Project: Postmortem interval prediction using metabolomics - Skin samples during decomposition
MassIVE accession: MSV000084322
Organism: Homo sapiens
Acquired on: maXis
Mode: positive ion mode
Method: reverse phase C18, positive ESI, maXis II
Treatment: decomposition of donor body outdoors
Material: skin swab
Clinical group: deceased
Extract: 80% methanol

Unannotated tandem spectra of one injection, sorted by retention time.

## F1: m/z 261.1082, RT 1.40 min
• (91.322 8)
• (261.106 100)

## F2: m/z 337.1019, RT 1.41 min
• (182.787 6)
• (207.097 24)
• (329.937 7)
• (332.167 12)
• (337.098 100)

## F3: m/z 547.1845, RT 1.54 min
• (217.056 3)
• (233.079 13)
• (309.088 3)
• (336.172 3)
• (337.045 7)
• (337.106 100)
• (338.007 4)
• (338.101 16)
• (338.247 2)
• (339.103 9)
• (341.221 2)
• (377.082 7)
• (407.047 4)
• (471.191 3)

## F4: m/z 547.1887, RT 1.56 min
• (117.934 4)
• (166.069 4)
• (215.099 12)
• (233.015 10)
• (233.072 45)
• (261.114 12)
• (293.161 9)
• (337.032 8)
• (337.079 51)
• (337.108 100)
• (338.080 13)
• (338.105 14)
• (382.056 11)
• (503.258 9)

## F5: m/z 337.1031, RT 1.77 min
• (279.772 3)
• (337.100 100)

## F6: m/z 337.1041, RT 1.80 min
• (292.264 100)

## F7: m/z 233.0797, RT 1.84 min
• (155.111 100)

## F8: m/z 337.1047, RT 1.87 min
• (337.037 11)
• (337.104 100)
• (337.538 1)

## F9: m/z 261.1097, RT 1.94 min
• (139.082 15)
• (253.438 6)
• (261.108 100)

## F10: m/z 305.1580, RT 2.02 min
• (123.173 100)
• (128.565 33)
• (300.637 20)

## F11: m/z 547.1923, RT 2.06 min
• (226.961 6)
• (230.101 5)
• (233.006 7)
• (233.079 13)
• (234.070 5)
• (249.107 4)
• (291.092 5)
• (311.207 4)
• (329.254 5)
• (337.109 100)
• (338.110 21)
• (399.069 6)
• (498.954 4)
• (499.085 5)

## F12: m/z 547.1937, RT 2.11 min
• (233.040 8)
• (233.082 32)
• (249.120 5)
• (281.024 7)
• (284.990 5)
• (337.030 5)
• (337.104 100)
• (338.042 4)
• (338.113 25)
• (339.105 9)
• (349.109 6)
• (350.113 5)
• (365.114 4)
• (406.219 8)

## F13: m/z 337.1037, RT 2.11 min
• (181.078 4)
• (288.987 6)
• (321.205 5)
• (335.169 3)
• (335.219 3)
• (337.100 100)

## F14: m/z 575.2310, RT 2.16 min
• (218.998 16)
• (231.067 19)
• (232.069 20)
• (233.075 28)
• (260.119 15)
• (261.120 41)
• (337.009 14)
• (337.102 60)
• (338.050 19)
• (338.096 32)
• (365.013 16)
• (365.133 100)
• (366.144 47)
• (393.980 14)

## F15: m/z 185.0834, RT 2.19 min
• (151.085 49)
• (153.050 100)
• (154.061 45)
• (155.036 73)
• (169.083 74)
• (170.058 75)

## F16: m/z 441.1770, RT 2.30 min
• (115.073 18)
• (180.991 10)
• (184.067 12)
• (233.080 20)
• (241.133 11)
• (251.136 8)
• (277.114 16)
• (373.129 11)
• (395.133 3)
• (423.133 9)
• (425.221 4)
• (441.181 100)

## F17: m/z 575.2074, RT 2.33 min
• (185.114 8)
• (217.146 10)
• (230.122 7)
• (233.004 15)
• (261.082 16)
• (261.110 66)
• (262.092 9)
• (337.018 14)
• (337.108 100)
• (338.053 8)
• (338.087 9)
• (365.143 76)
• (366.136 26)
• (457.299 9)

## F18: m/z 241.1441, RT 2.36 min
• (93.058 13)
• (93.986 5)
• (99.040 12)
• (177.063 17)
• (180.111 18)
• (197.040 11)
• (205.121 10)
• (225.047 8)
• (241.145 100)

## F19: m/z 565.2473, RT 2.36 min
• (251.059 8)
• (251.125 100)
• (252.133 23)
• (253.139 17)
• (254.112 10)
• (263.076 7)
• (307.047 9)
• (329.075 8)
• (337.109 26)
• (338.108 11)
• (353.194 8)
• (357.239 8)
• (457.196 8)
• (507.302 9)

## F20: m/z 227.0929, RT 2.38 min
• (123.075 67)
• (149.068 50)
• (155.070 85)
• (163.933 17)
• (165.054 69)
• (167.102 50)
• (181.047 100)
• (181.086 52)
• (202.949 17)
• (209.045 18)
• (211.098 36)

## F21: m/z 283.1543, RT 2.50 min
• (93.068 74)
• (97.065 67)
• (103.075 47)
• (135.115 87)
• (167.127 49)
• (199.067 51)
• (231.101 74)
• (243.073 84)
• (251.131 100)
• (264.984 87)
• (265.128 44)
• (265.250 57)
• (266.156 81)
• (281.128 45)

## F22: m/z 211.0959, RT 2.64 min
• (97.104 23)
• (105.036 88)
• (134.105 16)
• (149.060 100)
• (150.065 34)
• (165.129 18)
• (167.072 19)
• (175.151 25)
• (193.125 43)
• (195.100 4)
• (196.065 27)
• (209.086 20)
• (211.094 63)

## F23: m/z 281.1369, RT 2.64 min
• (105.039 27)
• (161.061 8)
• (177.167 15)
• (184.030 22)
• (201.127 12)
• (206.877 14)
• (236.146 22)
• (245.228 13)
• (249.057 10)
• (263.080 19)
• (263.177 16)
• (264.160 12)
• (279.117 16)
• (281.138 100)

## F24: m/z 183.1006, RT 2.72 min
• (84.960 14)
• (93.068 18)
• (121.102 22)
• (169.006 10)
• (183.098 100)

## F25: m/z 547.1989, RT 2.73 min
• (233.080 21)
• (253.040 4)
• (275.058 3)
• (312.077 3)
• (321.118 3)
• (321.144 3)
• (337.109 100)
• (338.100 16)
• (339.109 6)
• (339.151 3)
• (340.106 5)
• (395.171 4)
• (401.125 4)
• (545.202 4)

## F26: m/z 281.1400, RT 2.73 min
• (139.024 63)
• (164.158 47)
• (165.087 54)
• (169.092 40)
• (177.155 70)
• (179.065 49)
• (192.137 59)
• (221.070 44)
• (247.202 55)
• (251.063 50)
• (265.155 100)
• (265.258 45)
• (269.106 53)
• (272.016 55)

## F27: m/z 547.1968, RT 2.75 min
• (182.035 4)
• (233.046 6)
• (233.081 21)
• (235.046 5)
• (239.123 4)
• (308.047 4)
• (322.052 4)
• (337.101 100)
• (338.069 4)
• (338.116 20)
• (339.105 9)
• (351.156 5)
• (365.152 4)
• (483.174 6)

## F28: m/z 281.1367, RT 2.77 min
• (97.070 17)
• (105.023 13)
• (139.034 17)
• (143.096 20)
• (149.132 16)
• (155.107 12)
• (179.067 10)
• (204.975 13)
• (207.092 12)
• (227.190 11)
• (237.105 11)
• (249.043 13)
• (279.112 12)
• (281.133 100)

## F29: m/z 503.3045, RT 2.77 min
• (91.067 20)
• (131.051 18)
• (133.084 95)
• (177.113 40)
• (221.131 36)
• (261.108 28)
• (265.143 21)
• (267.154 64)
• (292.090 27)
• (292.127 24)
• (309.210 22)
• (327.185 18)
• (485.244 35)
• (503.300 100)

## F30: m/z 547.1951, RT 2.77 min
• (151.077 4)
• (187.070 5)
• (233.072 10)
• (233.113 4)
• (291.114 5)
• (305.138 5)
• (311.200 6)
• (321.137 8)
• (335.140 3)
• (337.106 100)
• (338.062 5)
• (338.095 10)
• (338.115 11)
• (401.137 7)

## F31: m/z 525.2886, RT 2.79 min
• (215.097 15)
• (225.099 16)
• (266.102 17)
• (267.158 34)
• (281.133 46)
• (282.094 26)
• (285.034 20)
• (305.017 15)
• (307.038 16)
• (308.080 18)
• (337.089 43)
• (353.142 16)
• (523.239 16)
• (525.282 100)

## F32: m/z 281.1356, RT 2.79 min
• (123.044 37)
• (125.053 21)
• (140.024 27)
• (177.100 25)
• (183.099 27)
• (206.075 21)
• (237.096 29)
• (247.136 23)
• (249.043 27)
• (263.216 29)
• (264.171 21)
• (265.140 39)
• (265.249 50)
• (281.139 100)

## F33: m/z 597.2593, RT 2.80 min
• (193.043 21)
• (217.126 29)
• (235.134 36)
• (236.128 22)
• (253.143 52)
• (254.154 22)
• (271.150 50)
• (281.141 24)
• (283.159 49)
• (289.168 100)
• (290.171 26)
• (337.099 43)
• (365.154 20)
• (371.032 23)

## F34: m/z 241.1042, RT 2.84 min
• (95.046 10)
• (96.067 2)
• (125.097 16)
• (143.106 10)
• (163.114 11)
• (183.168 11)
• (211.134 7)
• (217.052 7)
• (241.106 100)

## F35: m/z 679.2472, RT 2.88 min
• (249.104 5)
• (261.103 3)
• (267.119 3)
• (273.013 3)
• (335.159 3)
• (337.105 58)
• (338.094 8)
• (339.125 3)
• (365.052 3)
• (365.134 100)
• (366.140 15)
• (367.138 3)
• (369.223 7)
• (505.140 3)

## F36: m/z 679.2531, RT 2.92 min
• (254.125 4)
• (262.203 5)
• (267.132 5)
• (337.105 41)
• (338.070 5)
• (338.111 21)
• (363.158 5)
• (365.038 6)
• (365.137 100)
• (366.099 10)
• (366.140 16)
• (396.152 4)
• (434.150 4)
• (613.340 5)

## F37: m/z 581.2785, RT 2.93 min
• (167.071 2)
• (175.103 2)
• (253.098 3)
• (265.120 3)
• (265.144 8)
• (267.157 100)
• (268.097 3)
• (268.165 11)
• (286.054 3)
• (297.180 3)
• (337.108 19)
• (338.114 8)
• (345.079 3)
• (511.202 3)

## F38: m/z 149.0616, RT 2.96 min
• (105.035 23)
• (106.031 10)
• (107.078 6)
• (149.061 100)

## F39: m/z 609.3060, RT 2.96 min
• (182.047 3)
• (245.060 3)
• (267.087 4)
• (267.159 100)
• (268.165 16)
• (309.178 3)
• (325.199 2)
• (365.084 3)
• (365.132 23)
• (366.161 3)
• (367.153 3)
• (369.224 3)
• (396.148 3)
• (569.241 3)

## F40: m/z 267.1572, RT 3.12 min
• (125.062 6)
• (126.080 5)
• (185.128 5)
• (206.086 4)
• (209.105 7)
• (209.116 8)
• (210.118 5)
• (249.080 5)
• (249.150 11)
• (250.159 8)
• (263.046 4)
• (263.081 9)
• (265.145 9)
• (267.154 100)

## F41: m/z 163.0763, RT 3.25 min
• (105.017 12)
• (105.031 22)
• (163.080 100)

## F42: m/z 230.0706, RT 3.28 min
• (105.035 100)
• (145.010 11)
• (149.059 15)
• (150.066 13)
• (160.996 41)
• (163.030 27)
• (179.000 45)
• (181.044 12)
• (197.015 46)
• (207.056 17)
• (208.040 18)
• (212.095 23)
• (215.026 52)
• (225.063 16)

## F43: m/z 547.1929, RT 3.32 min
• (211.051 1)
• (211.111 2)
• (233.077 17)
• (234.079 3)
• (267.118 2)
• (279.141 2)
• (303.114 2)
• (324.124 2)
• (335.186 2)
• (337.027 5)
• (337.106 100)
• (338.062 2)
• (338.110 23)
• (339.105 2)

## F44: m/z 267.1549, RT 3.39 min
• (145.086 12)
• (147.079 12)
• (167.078 11)
• (178.088 9)
• (197.008 8)
• (210.079 9)
• (233.151 10)
• (239.156 7)
• (249.093 8)
• (249.118 10)
• (251.161 8)
• (265.035 14)
• (265.146 13)
• (267.157 100)

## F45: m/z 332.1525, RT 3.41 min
• (137.042 12)
• (149.061 100)
• (150.069 14)
• (151.079 12)
• (178.080 11)
• (194.159 11)
• (199.096 13)
• (227.108 13)
• (256.074 10)
• (267.062 12)
• (267.107 10)
• (272.144 10)
• (285.118 17)
• (313.178 15)

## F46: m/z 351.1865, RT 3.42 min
• (151.039 41)
• (182.090 37)
• (235.100 96)
• (293.113 52)
• (293.139 56)
• (297.108 31)
• (333.214 100)
• (333.306 37)
• (334.180 33)
• (334.207 62)
• (335.156 32)
• (349.143 33)
• (349.175 35)
• (349.203 63)

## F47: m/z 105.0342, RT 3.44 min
• (96.453 3)
• (105.036 100)

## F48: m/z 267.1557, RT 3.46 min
• (95.084 10)
• (99.050 10)
• (139.071 10)
• (178.100 10)
• (179.108 10)
• (206.084 16)
• (210.078 11)
• (226.032 10)
• (232.136 9)
• (233.040 13)
• (249.134 14)
• (251.173 11)
• (265.119 10)
• (267.155 100)

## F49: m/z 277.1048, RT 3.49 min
• (113.066 23)
• (141.092 16)
• (149.063 20)
• (179.212 7)
• (195.087 18)
• (216.132 23)
• (223.064 20)
• (241.135 30)
• (274.083 12)
• (274.183 25)
• (277.109 100)

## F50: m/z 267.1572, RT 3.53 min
• (105.027 100)
• (107.086 58)
• (111.107 35)
• (136.126 92)
• (137.092 63)
• (161.095 54)
• (167.092 57)
• (183.083 65)
• (192.056 24)
• (208.120 83)
• (220.885 41)
• (249.162 39)
• (249.995 18)
• (265.116 36)

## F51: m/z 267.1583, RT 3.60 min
• (85.067 23)
• (99.013 23)
• (101.048 15)
• (143.107 20)
• (169.083 15)
• (207.132 12)
• (231.140 13)
• (248.134 15)
• (250.151 23)
• (251.142 17)
• (251.189 23)
• (252.990 10)
• (258.934 14)
• (267.155 100)

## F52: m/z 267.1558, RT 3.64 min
• (109.101 71)
• (149.063 48)
• (161.085 47)
• (173.067 39)
• (179.087 80)
• (191.070 15)
• (191.090 16)
• (203.148 52)
• (206.087 100)
• (235.039 45)
• (248.091 45)
• (249.146 47)
• (265.148 43)

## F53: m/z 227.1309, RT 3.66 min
• (118.064 5)
• (135.097 8)
• (135.114 6)
• (145.082 5)
• (145.101 8)
• (149.036 5)
• (163.113 18)
• (164.122 8)
• (181.121 10)
• (182.128 6)
• (209.118 7)
• (210.102 6)
• (211.075 6)
• (227.130 100)

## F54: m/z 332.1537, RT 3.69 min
• (105.027 12)
• (110.102 11)
• (149.062 100)
• (177.052 10)
• (211.077 13)
• (213.125 11)
• (226.068 12)
• (231.112 12)
• (237.099 22)
• (244.093 14)
• (265.082 17)
• (277.116 10)
• (297.140 21)
• (313.144 22)

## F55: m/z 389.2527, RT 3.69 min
• (185.081 5)
• (189.111 7)
• (227.115 6)
• (249.102 7)
• (251.073 5)
• (292.065 6)
• (298.165 5)
• (337.112 8)
• (351.109 12)
• (357.132 6)
• (369.132 11)
• (373.185 12)
• (387.206 5)
• (389.249 100)

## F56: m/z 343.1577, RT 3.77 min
• (105.035 15)
• (129.062 5)
• (141.090 5)
• (163.075 100)
• (164.081 16)
• (165.092 5)
• (165.129 5)
• (184.073 7)
• (313.087 5)
• (325.242 5)
• (341.122 6)
• (341.153 6)
• (341.187 5)
• (341.302 5)

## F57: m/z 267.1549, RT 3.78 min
• (94.077 91)
• (106.070 100)
• (107.052 100)
• (139.079 63)
• (165.126 73)
• (171.117 84)
• (181.087 57)
• (185.102 67)
• (196.181 70)
• (231.150 39)
• (233.170 93)
• (249.133 49)
• (262.218 69)
• (265.126 42)

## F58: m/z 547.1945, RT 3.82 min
• (85.067 3)
• (177.064 2)
• (209.080 2)
• (233.079 13)
• (234.079 7)
• (279.193 2)
• (289.061 2)
• (301.234 2)
• (335.171 5)
• (337.103 100)
• (338.107 21)
• (399.160 2)
• (545.220 3)
• (547.192 4)

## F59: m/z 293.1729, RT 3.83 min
• (149.062 40)
• (160.992 43)
• (169.098 43)
• (171.090 39)
• (179.145 39)
• (193.077 38)
• (197.129 37)
• (205.125 33)
• (209.122 100)
• (229.161 43)
• (231.132 36)
• (271.094 32)
• (289.093 36)
• (291.167 52)

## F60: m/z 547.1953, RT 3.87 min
• (117.089 3)
• (131.075 3)
• (167.066 3)
• (181.048 3)
• (221.138 3)
• (233.079 19)
• (234.085 5)
• (251.163 3)
• (337.105 100)
• (338.108 21)
• (339.110 5)
• (530.192 3)
• (545.185 3)
• (545.329 3)

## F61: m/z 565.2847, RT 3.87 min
• (110.033 4)
• (167.114 4)
• (250.135 4)
• (251.162 18)
• (261.110 4)
• (269.196 3)
• (335.182 5)
• (337.105 100)
• (338.067 9)
• (338.114 22)
• (355.121 6)
• (365.045 3)
• (365.156 4)
• (563.347 6)

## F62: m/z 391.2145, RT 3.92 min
• (111.083 14)
• (157.085 15)
• (190.118 10)
• (213.110 24)
• (217.130 10)
• (217.150 13)
• (231.123 26)
• (245.138 28)
• (355.216 28)
• (373.227 100)
• (374.227 24)
• (375.217 15)
• (389.198 19)
• (391.213 53)

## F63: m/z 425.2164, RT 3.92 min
• (92.880 37)
• (123.044 44)
• (139.038 33)
• (194.155 40)
• (196.068 33)
• (207.155 32)
• (311.139 31)
• (313.128 29)
• (372.213 29)
• (387.221 39)
• (423.180 32)
• (423.212 63)
• (423.258 53)
• (425.220 100)

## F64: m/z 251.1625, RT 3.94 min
• (81.985 10)
• (105.034 14)
• (163.082 14)
• (169.086 9)
• (169.123 16)
• (172.110 10)
• (174.138 9)
• (176.003 4)
• (180.142 6)
• (182.059 8)
• (189.129 10)
• (190.118 4)
• (191.024 7)
• (251.160 100)

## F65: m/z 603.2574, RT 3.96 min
• (175.079 7)
• (180.007 9)
• (195.069 7)
• (243.095 7)
• (261.117 32)
• (262.115 7)
• (337.114 9)
• (341.101 7)
• (365.135 100)
• (365.693 6)
• (366.139 27)
• (387.162 7)
• (479.226 6)
• (584.282 7)

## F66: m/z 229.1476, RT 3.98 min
• (95.077 58)
• (99.054 100)
• (105.031 49)
• (109.101 54)
• (123.074 46)
• (125.100 42)
• (130.999 41)
• (149.056 25)
• (173.117 83)
• (192.143 56)
• (192.196 47)
• (211.047 41)
• (211.095 51)
• (220.041 34)

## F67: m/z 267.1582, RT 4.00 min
• (105.030 10)
• (123.039 10)
• (171.123 10)
• (229.218 14)
• (233.154 11)
• (245.060 11)
• (249.150 10)
• (265.096 7)
• (267.156 100)

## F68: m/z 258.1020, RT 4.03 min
• (105.034 45)
• (133.020 14)
• (160.991 16)
• (163.074 70)
• (164.073 23)
• (164.085 25)
• (165.086 20)
• (191.052 16)
• (197.016 55)
• (215.026 61)
• (239.118 15)
• (240.134 16)
• (249.099 15)
• (258.104 100)

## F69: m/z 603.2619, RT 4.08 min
• (195.068 2)
• (207.151 2)
• (261.114 32)
• (262.079 3)
• (262.112 4)
• (363.166 3)
• (365.022 3)
• (365.056 4)
• (365.137 100)
• (365.203 3)
• (366.136 22)
• (367.140 2)
• (368.145 2)
• (405.128 2)

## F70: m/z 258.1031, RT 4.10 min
• (99.083 11)
• (105.015 11)
• (160.988 38)
• (163.077 70)
• (164.072 22)
• (165.130 11)
• (191.045 11)
• (196.986 11)
• (197.012 31)
• (215.023 100)
• (233.032 11)
• (239.135 18)
• (240.125 32)
• (255.056 12)

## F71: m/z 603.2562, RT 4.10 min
• (261.063 5)
• (261.108 38)
• (262.115 10)
• (272.148 2)
• (278.190 3)
• (335.146 2)
• (363.185 2)
• (365.136 100)
• (366.074 3)
• (366.138 20)
• (367.143 4)
• (367.204 4)
• (449.174 2)
• (601.320 3)

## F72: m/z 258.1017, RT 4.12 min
• (101.064 20)
• (105.032 57)
• (163.076 71)
• (164.074 37)
• (166.072 19)
• (179.000 29)
• (191.057 17)
• (197.011 71)
• (215.023 100)
• (219.190 23)
• (237.086 16)
• (239.130 21)
• (240.129 22)
• (255.069 16)

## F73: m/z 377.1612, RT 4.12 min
• (105.040 30)
• (154.085 31)
• (183.105 27)
• (189.110 37)
• (215.006 27)
• (245.046 37)
• (249.077 37)
• (258.104 100)
• (287.187 33)
• (295.082 45)
• (296.088 37)
• (313.091 27)
• (319.115 35)
• (369.130 27)

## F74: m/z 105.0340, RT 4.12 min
• (105.034 100)
• (105.071 11)

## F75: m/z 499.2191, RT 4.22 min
• (99.045 6)
• (105.072 5)
• (138.098 5)
• (157.096 5)
• (259.088 5)
• (261.036 9)
• (261.110 100)
• (262.117 11)
• (263.098 5)
• (287.119 5)
• (364.202 5)
• (420.185 5)
• (497.201 15)
• (497.256 5)

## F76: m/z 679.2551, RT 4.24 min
• (243.094 3)
• (251.167 3)
• (337.101 53)
• (338.060 5)
• (338.106 8)
• (351.217 4)
• (365.064 5)
• (365.134 100)
• (366.049 4)
• (366.137 21)
• (367.149 8)
• (370.137 3)
• (432.161 3)
• (439.215 3)

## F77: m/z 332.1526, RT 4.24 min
• (105.027 10)
• (145.092 10)
• (149.063 100)
• (150.059 13)
• (151.119 11)
• (174.104 12)
• (175.122 15)
• (189.114 12)
• (231.198 11)
• (257.185 14)
• (281.189 17)
• (295.220 13)
• (315.124 12)
• (316.109 11)

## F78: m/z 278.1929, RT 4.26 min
• (85.108 63)
• (105.069 75)
• (117.073 100)
• (160.984 35)
• (203.055 67)
• (203.082 58)
• (204.072 57)
• (215.010 42)
• (233.092 77)
• (234.120 28)
• (242.171 35)
• (275.119 62)

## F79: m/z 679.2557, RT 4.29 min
• (105.034 2)
• (309.169 3)
• (319.177 2)
• (337.045 2)
• (337.106 58)
• (338.113 15)
• (351.171 4)
• (365.136 100)
• (366.138 25)
• (367.150 8)
• (367.213 3)
• (387.214 3)
• (565.238 2)
• (659.357 3)

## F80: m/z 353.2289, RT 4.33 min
• (97.095 26)
• (121.067 27)
• (125.067 39)
• (139.097 44)
• (155.073 37)
• (159.090 33)
• (163.061 29)
• (178.056 30)
• (262.174 30)
• (263.079 27)
• (277.186 32)
• (295.154 27)
• (351.152 38)
• (351.193 100)

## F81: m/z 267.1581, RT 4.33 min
• (107.087 81)
• (137.049 72)
• (159.121 56)
• (160.074 59)
• (165.075 46)
• (173.068 58)
• (177.070 64)
• (181.136 82)
• (231.134 46)
• (233.148 48)
• (245.067 100)
• (249.134 74)
• (249.193 48)
• (251.186 51)

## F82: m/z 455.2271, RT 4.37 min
• (84.045 10)
• (99.076 9)
• (191.107 8)
• (239.138 10)
• (265.038 10)
• (269.076 8)
• (270.198 8)
• (279.236 9)
• (286.159 10)
• (288.173 10)
• (340.212 15)
• (438.173 9)
• (453.217 11)
• (455.229 100)

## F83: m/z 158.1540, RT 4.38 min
• (100.948 30)
• (102.093 100)
• (105.038 80)
• (137.038 25)
• (151.974 73)

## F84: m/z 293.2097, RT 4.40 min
• (137.080 63)
• (172.107 58)
• (187.158 61)
• (189.067 68)
• (191.055 65)
• (254.196 100)
• (257.186 51)
• (259.134 53)
• (275.218 53)
• (276.205 55)
• (277.181 98)
• (277.210 72)
• (277.231 90)
• (291.134 58)

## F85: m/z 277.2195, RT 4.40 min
• (93.069 17)
• (105.035 20)
• (119.090 23)
• (123.043 17)
• (153.070 19)
• (159.082 17)
• (159.113 22)
• (198.032 22)
• (203.092 22)
• (233.137 44)
• (241.143 21)
• (259.179 22)
• (261.117 17)
• (277.216 100)

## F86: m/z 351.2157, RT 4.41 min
• (95.055 8)
• (123.097 6)
• (123.116 6)
• (174.125 9)
• (175.011 7)
• (207.097 8)
• (227.055 5)
• (243.211 6)
• (247.157 8)
• (291.200 7)
• (297.127 6)
• (349.141 5)
• (349.208 12)
• (351.212 100)

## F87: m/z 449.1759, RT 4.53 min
• (206.138 7)
• (209.120 9)
• (221.081 9)
• (233.081 16)
• (245.157 9)
• (276.148 9)
• (276.204 20)
• (277.189 8)
• (281.103 9)
• (282.123 10)
• (333.090 8)
• (405.267 8)
• (447.237 29)
• (449.174 100)

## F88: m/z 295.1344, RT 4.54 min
• (93.052 23)
• (99.054 26)
• (107.090 23)
• (111.086 28)
• (123.041 38)
• (151.115 79)
• (177.086 29)
• (211.077 100)
• (241.198 26)
• (261.175 26)
• (277.172 32)
• (277.213 49)
• (279.192 24)
• (293.206 67)

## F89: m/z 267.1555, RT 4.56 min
• (121.093 9)
• (123.083 11)
• (135.113 8)
• (169.114 9)
• (176.119 8)
• (183.100 9)
• (187.034 13)
• (191.158 8)
• (215.171 12)
• (231.158 16)
• (237.117 16)
• (251.197 24)
• (265.239 12)
• (267.155 100)

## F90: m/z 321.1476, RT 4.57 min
• (93.071 63)
• (137.097 49)
• (163.077 62)
• (166.087 100)
• (181.134 72)
• (193.032 59)
• (205.103 61)
• (212.045 83)
• (228.961 75)
• (244.078 84)
• (263.077 61)
• (286.115 55)
• (299.807 67)
• (319.220 60)

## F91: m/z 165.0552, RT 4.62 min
• (162.004 10)
• (165.058 100)
